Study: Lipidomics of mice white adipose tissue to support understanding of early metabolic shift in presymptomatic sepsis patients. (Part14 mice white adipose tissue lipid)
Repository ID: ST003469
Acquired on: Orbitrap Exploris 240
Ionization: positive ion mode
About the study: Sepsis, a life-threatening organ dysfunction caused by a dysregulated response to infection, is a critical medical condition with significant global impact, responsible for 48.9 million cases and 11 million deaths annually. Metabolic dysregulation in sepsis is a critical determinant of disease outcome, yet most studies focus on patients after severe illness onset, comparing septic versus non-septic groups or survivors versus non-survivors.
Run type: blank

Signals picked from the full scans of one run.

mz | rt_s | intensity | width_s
952.707 | 331 | 6.0e4 | 34
853.423 | 331 | 4.9e4 | 6
933.694 | 332 | 8.4e4 | 39
755.552 | 333 | 6.4e4 | 5
934.363 | 334 | 5.8e4 | 35
953.041 | 338 | 8.6e4 | 30
748.046 | 339 | 6.5e4 | 6
765.392 | 340 | 4.8e4 | 27
772.729 | 341 | 4.7e4 | 10
741.042 | 341 | 7.7e4 | 15
719.039 | 343 | 5.9e4 | 15
425.364 | 343 | 5.6e4 | 146
765.560 | 343 | 5.0e4 | 7
953.710 | 343 | 4.7e4 | 37
748.213 | 343 | 6.4e4 | 21
723.865 | 343 | 6.1e4 | 7
833.509 | 343 | 4.7e4 | 68
714.216 | 344 | 1.3e5 | 9
746.149 | 344 | 8.9e4 | 13
719.290 | 344 | 8.7e4 | 23
953.377 | 344 | 7.8e4 | 35
691.179 | 344 | 7.5e4 | 9
740.877 | 345 | 6.5e4 | 19
719.540 | 345 | 7.7e4 | 23
789.576 | 345 | 6.1e4 | 15
739.887 | 345 | 5.3e4 | 21
772.563 | 345 | 4.6e4 | 15
742.245 | 346 | 6.4e4 | 5
757.887 | 347 | 6.9e4 | 9
765.058 | 347 | 4.9e4 | 16
782.403 | 349 | 5.2e4 | 10
972.724 | 350 | 9.0e4 | 21
765.224 | 352 | 6.4e4 | 19
733.800 | 353 | 7.2e4 | 29
972.055 | 353 | 5.3e4 | 24
626.216 | 354 | 8.2e4 | 6
774.731 | 354 | 4.9e4 | 13
973.058 | 355 | 5.0e4 | 35
774.898 | 357 | 5.3e4 | 21
440.410 | 358 | 6.2e4 | 6
910.217 | 358 | 4.8e4 | 11
733.549 | 359 | 6.9e4 | 11
775.065 | 361 | 7.9e4 | 21
767.561 | 361 | 6.7e4 | 24
758.054 | 361 | 6.6e4 | 4
734.051 | 361 | 7.4e4 | 26
911.218 | 361 | 4.8e4 | 9
726.200 | 362 | 6.0e4 | 14
767.393 | 364 | 5.3e4 | 5
750.550 | 365 | 5.0e4 | 29
992.741 | 367 | 7.4e4 | 57
847.605 | 367 | 9.8e4 | 7
767.727 | 368 | 6.2e4 | 33
777.402 | 368 | 5.1e4 | 12
718.696 | 368 | 5.0e4 | 17
792.571 | 369 | 5.1e4 | 67
759.900 | 369 | 4.8e4 | 13
748.311 | 369 | 1.0e5 | 16
991.401 | 369 | 6.9e4 | 5
743.211 | 369 | 5.6e4 | 24
748.561 | 370 | 8.7e4 | 15
809.088 | 370 | 6.7e4 | 5
784.906 | 371 | 7.5e4 | 9
753.058 | 371 | 6.6e4 | 29
818.593 | 371 | 6.6e4 | 11
718.863 | 371 | 5.9e4 | 8
893.301 | 371 | 5.3e4 | 5
794.412 | 371 | 5.2e4 | 11
892.298 | 371 | 5.2e4 | 6
682.180 | 371 | 4.7e4 | 13
906.313 | 371 | 1.3e5 | 5
907.314 | 371 | 1.3e5 | 5
762.822 | 371 | 8.1e4 | 23
784.739 | 371 | 6.7e4 | 3
760.552 | 371 | 6.5e4 | 13
760.055 | 371 | 5.4e4 | 8
703.507 | 371 | 4.7e4 | 21
760.224 | 372 | 1.1e5 | 14
701.192 | 372 | 6.3e4 | 5
728.870 | 372 | 6.0e4 | 10
748.813 | 372 | 6.0e4 | 9
720.540 | 372 | 5.9e4 | 41
888.649 | 372 | 5.4e4 | 9
871.180 | 372 | 5.1e4 | 5
784.573 | 373 | 6.9e4 | 6
748.060 | 373 | 6.1e4 | 15
769.896 | 373 | 5.8e4 | 21
728.702 | 373 | 5.7e4 | 5
794.079 | 373 | 5.3e4 | 19
637.469 | 373 | 5.0e4 | 33
1011.752 | 373 | 4.9e4 | 28
697.937 | 374 | 6.9e4 | 6
777.074 | 374 | 5.6e4 | 45
777.233 | 375 | 6.8e4 | 27
1011.084 | 377 | 7.9e4 | 27
752.885 | 378 | 7.4e4 | 5
786.907 | 379 | 5.1e4 | 20
1011.418 | 379 | 6.6e4 | 23
801.917 | 379 | 4.7e4 | 9
763.323 | 381 | 5.4e4 | 26
755.557 | 383 | 1.3e5 | 8
714.215 | 383 | 7.3e4 | 7
715.214 | 383 | 6.5e4 | 5
763.072 | 384 | 7.9e4 | 12
801.584 | 384 | 6.8e4 | 13
1010.749 | 384 | 6.0e4 | 28
786.740 | 385 | 5.5e4 | 17
745.547 | 385 | 6.3e4 | 27
770.062 | 387 | 8.7e4 | 3
762.563 | 389 | 7.4e4 | 29
770.230 | 390 | 4.9e4 | 23
777.833 | 390 | 4.8e4 | 36
777.332 | 395 | 6.6e4 | 23
1030.431 | 395 | 6.3e4 | 31
796.581 | 395 | 6.1e4 | 13
738.543 | 395 | 5.0e4 | 34
804.086 | 396 | 4.7e4 | 29
777.580 | 397 | 7.8e4 | 34
780.509 | 397 | 7.6e4 | 7
813.759 | 397 | 6.7e4 | 5
755.053 | 397 | 4.9e4 | 7
803.587 | 397 | 4.9e4 | 7
580.192 | 397 | 8.3e4 | 10
758.583 | 397 | 7.3e4 | 5
764.542 | 398 | 1.4e5 | 7
376.396 | 398 | 1.1e5 | 5
978.761 | 399 | 4.8e4 | 67
748.217 | 399 | 4.7e4 | 11
755.388 | 400 | 4.9e4 | 28
738.376 | 401 | 5.3e4 | 17
779.571 | 401 | 4.8e4 | 26
772.232 | 403 | 5.1e4 | 27
760.227 | 403 | 4.8e4 | 16
792.094 | 404 | 8.9e4 | 19
821.098 | 404 | 4.9e4 | 5
772.399 | 405 | 5.2e4 | 21
1030.766 | 406 | 6.3e4 | 27
789.077 | 407 | 5.7e4 | 12
789.244 | 408 | 5.7e4 | 15
764.894 | 408 | 4.7e4 | 24
1049.779 | 411 | 6.9e4 | 12
789.412 | 411 | 5.0e4 | 20
791.842 | 412 | 6.4e4 | 19
782.080 | 413 | 7.0e4 | 40
748.542 | 414 | 6.5e4 | 7
798.750 | 414 | 4.9e4 | 13
757.723 | 415 | 4.8e4 | 19
513.843 | 417 | 1.4e5 | 6
379.014 | 417 | 1.1e5 | 6
799.084 | 418 | 6.7e4 | 14
740.551 | 418 | 4.9e4 | 33
806.600 | 419 | 6.3e4 | 24
823.602 | 420 | 6.4e4 | 12
781.739 | 420 | 5.6e4 | 9
797.929 | 420 | 5.1e4 | 17
781.906 | 421 | 6.2e4 | 21
806.423 | 421 | 5.3e4 | 8
740.221 | 422 | 6.1e4 | 38
789.577 | 423 | 6.1e4 | 18
806.100 | 423 | 6.0e4 | 24
774.734 | 423 | 5.9e4 | 8
822.600 | 423 | 5.8e4 | 7
757.556 | 423 | 5.7e4 | 21
798.921 | 423 | 5.7e4 | 6
737.641 | 423 | 1.7e5 | 8
760.628 | 423 | 1.1e5 | 9
791.588 | 424 | 6.3e4 | 26
767.397 | 424 | 6.1e4 | 3
791.913 | 424 | 5.1e4 | 13
1069.460 | 425 | 5.3e4 | 30
774.564 | 425 | 6.7e4 | 27
1050.112 | 425 | 5.9e4 | 39
520.486 | 425 | 5.2e4 | 80
733.547 | 426 | 5.0e4 | 37
662.233 | 428 | 6.5e4 | 6
825.602 | 429 | 5.2e4 | 4
774.902 | 430 | 4.8e4 | 19
816.096 | 431 | 5.7e4 | 7
808.591 | 431 | 5.5e4 | 14
1069.126 | 432 | 6.0e4 | 18
815.928 | 432 | 4.8e4 | 14
897.666 | 432 | 4.7e4 | 53
760.199 | 433 | 1.1e5 | 7
806.353 | 433 | 6.7e4 | 29
687.507 | 433 | 5.5e4 | 31
761.201 | 434 | 9.0e4 | 7
816.264 | 434 | 7.6e4 | 7
750.218 | 434 | 5.6e4 | 13
791.913 | 434 | 5.2e4 | 8
710.522 | 434 | 6.7e4 | 3
767.563 | 434 | 5.1e4 | 30
762.199 | 435 | 7.1e4 | 7
716.521 | 435 | 5.5e4 | 34
760.058 | 437 | 5.3e4 | 25
750.386 | 437 | 5.1e4 | 6
806.854 | 438 | 5.5e4 | 4
808.757 | 438 | 5.3e4 | 18
821.113 | 438 | 5.8e4 | 31
801.252 | 440 | 5.9e4 | 7
784.575 | 441 | 6.9e4 | 20
